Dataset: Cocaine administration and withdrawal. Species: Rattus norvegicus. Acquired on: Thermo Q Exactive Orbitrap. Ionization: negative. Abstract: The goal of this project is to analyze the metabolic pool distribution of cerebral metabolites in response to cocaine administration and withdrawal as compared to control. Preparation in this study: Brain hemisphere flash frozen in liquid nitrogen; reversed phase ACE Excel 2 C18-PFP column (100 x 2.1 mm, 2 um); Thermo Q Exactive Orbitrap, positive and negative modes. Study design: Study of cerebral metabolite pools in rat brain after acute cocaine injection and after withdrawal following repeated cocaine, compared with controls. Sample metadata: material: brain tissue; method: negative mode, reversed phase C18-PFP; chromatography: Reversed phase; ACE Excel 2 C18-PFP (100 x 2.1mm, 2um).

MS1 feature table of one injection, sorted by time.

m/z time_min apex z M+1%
654.7 5.16 6.3e3 - -
865.4 5.16 6.2e3 - -
957.3 5.17 3.4e4 - -
398.2 5.17 3.2e4 - -
493.3 5.17 2.5e4 - -
383.3 5.17 1.6e4 - -
810.4 5.17 1.4e4 - -
482.2 5.17 1.3e4 - -
791.2 5.17 1.2e4 - -
975.4 5.17 1.2e4 - -
692.8 5.17 9.3e3 - -
748.0 5.17 7.0e3 - -
510.2 5.17 6.5e3 - -
705.2 5.18 3.6e4 1 38
385.2 5.18 2.0e4 - -
522.2 5.18 1.7e4 - -
340.4 5.18 1.6e4 - -
422.3 5.18 1.5e4 - -
727.3 5.18 1.2e4 - -
715.4 5.18 9.4e3 - -
544.4 5.18 9.2e3 - -
677.3 5.18 9.0e3 - -
605.5 5.18 8.9e3 - -
897.8 5.18 8.9e3 - -
362.9 5.18 8.7e3 - -
85.0 5.18 8.5e3 - -
736.7 5.18 7.8e3 - -
970.2 5.18 7.1e3 - -
359.2 5.18 3.0e4 1 26
384.3 5.18 2.5e4 - -
953.3 5.18 2.2e4 - -
766.7 5.18 2.1e4 - -
649.4 5.18 2.0e4 1 62
439.3 5.18 1.5e4 - -
630.4 5.18 1.2e4 - -
769.4 5.18 8.2e3 - -
807.5 5.18 6.3e3 - -
907.0 5.19 6.0e4 - -
291.2 5.19 3.6e4 - -
370.3 5.19 1.9e4 - -
